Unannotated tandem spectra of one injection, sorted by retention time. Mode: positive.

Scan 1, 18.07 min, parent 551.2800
(297.159,4); (341.379,4); (361.071,5); (368.983,3); (471.235,3); (473.091,3); (487.155,12); (488.115,6); (489.260,7); (491.223,8);
(496.099,4); (497.339,18); (504.946,15); (506.174,4); (507.183,5); (515.224,26); (516.241,8); (523.301,5); (532.035,10); (532.998,100);
(533.505,19); (534.243,17)

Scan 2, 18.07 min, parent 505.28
(267.200,3); (343.408,3); (378.445,3); (384.986,3); (409.051,4); (413.073,3); (422.984,5); (441.165,4); (442.322,6); (443.321,3);
(447.078,3); (451.181,7); (459.130,12); (460.181,3); (461.270,7); (469.064,19); (469.989,6); (477.153,3); (486.417,5); (487.089,100);
(487.933,9); (488.566,3)

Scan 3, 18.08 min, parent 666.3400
(326.948,10); (345.145,24); (369.896,8); (431.144,19); (448.890,34); (516.792,11); (535.206,21); (564.928,8); (585.031,17); (593.144,17);
(593.913,10); (602.874,15); (607.344,9); (620.158,12); (621.000,17); (623.339,14); (624.352,9); (630.260,43); (631.029,20); (648.119,100);
(648.701,19); (649.404,21)

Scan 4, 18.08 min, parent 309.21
(202.984,3); (209.019,2); (214.847,2); (217.092,2); (228.988,2); (231.092,3); (235.147,3); (245.176,7); (247.082,5); (249.177,8);
(263.009,19); (264.013,2); (265.046,5); (267.105,5); (273.136,14); (276.808,4); (281.138,5); (290.221,5); (291.101,100); (292.055,9)

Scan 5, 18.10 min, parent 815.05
(361.314,10); (381.205,16); (470.055,14); (572.354,20); (669.463,12); (677.135,11); (681.232,19); (687.545,12); (724.385,12); (735.082,13);
(751.216,14); (753.303,14); (754.225,12); (756.245,10); (759.182,16); (767.898,12); (771.493,12); (779.661,15); (789.304,11); (795.962,53);
(796.493,32); (797.177,100)

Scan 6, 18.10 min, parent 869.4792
(275.084,5); (426.045,7); (454.090,5); (468.304,8); (472.122,9); (485.319,4); (565.441,5); (605.321,4); (618.534,4); (629.249,5);
(646.404,5); (647.104,7); (655.135,15); (664.270,18); (672.359,4); (673.345,27); (833.288,12); (834.650,5); (841.221,12); (850.580,4);
(851.339,100); (852.498,6)

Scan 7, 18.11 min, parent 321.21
(215.103,3); (218.951,2); (221.113,2); (243.138,3); (247.113,3); (249.162,3); (257.025,4); (259.037,4); (261.065,10); (265.161,2);
(266.950,4); (275.056,16); (277.194,3); (279.185,3); (285.251,17); (289.132,3); (293.110,4); (303.113,100); (304.043,6)

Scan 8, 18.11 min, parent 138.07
(55.964,10); (93.876,3); (95.939,100); (96.893,52); (108.920,6); (110.009,42); (115.073,5); (119.926,37); (120.991,16)

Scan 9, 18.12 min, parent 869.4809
(275.187,5); (381.105,6); (399.340,5); (455.317,6); (468.206,7); (631.533,7); (646.159,5); (647.100,16); (648.160,6); (655.281,16);
(656.296,9); (664.361,15); (665.365,24); (674.374,11); (833.428,5); (834.227,13); (835.371,12); (841.460,7); (842.459,8); (851.336,45);
(852.393,100); (853.432,6)

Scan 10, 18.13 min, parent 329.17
(251.159,4); (265.157,2); (269.089,7); (275.143,9); (283.169,12); (285.210,4); (287.110,4); (293.224,7); (297.056,11); (301.067,3);
(311.062,100); (312.142,2)

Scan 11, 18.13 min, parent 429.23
(283.259,3); (301.231,7); (321.126,6); (323.124,4); (329.171,4); (337.264,4); (341.110,3); (355.100,4); (357.329,6); (365.381,8);
(367.217,6); (369.318,10); (373.091,4); (383.151,30); (385.096,7); (393.162,33); (398.218,3); (401.227,8); (410.316,5); (411.177,100);
(411.950,5); (412.471,4)

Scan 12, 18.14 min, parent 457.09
(265.179,3); (275.151,4); (283.207,5); (285.116,4); (293.230,6); (300.992,4); (311.095,11); (329.256,13); (330.115,3); (393.030,7);
(396.263,4); (397.224,8); (403.266,6); (410.390,4); (411.139,21); (412.075,7); (413.204,10); (420.123,7); (421.058,22); (438.260,29);
(439.079,100); (440.179,6)

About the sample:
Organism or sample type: Spheciospongia vesparium
Acquired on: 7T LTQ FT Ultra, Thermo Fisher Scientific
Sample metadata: setting: near-shore hard bottom reef; material: seawater dissolved organic matter extract; method: reverse phase LC, positive ESI, FT-ICR; treatment: inhalant reef water
Data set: MetaboLights MTBLS281 - GNPS Sponge exhalent seawater contains a unique chemical profile of dissolved organic matter
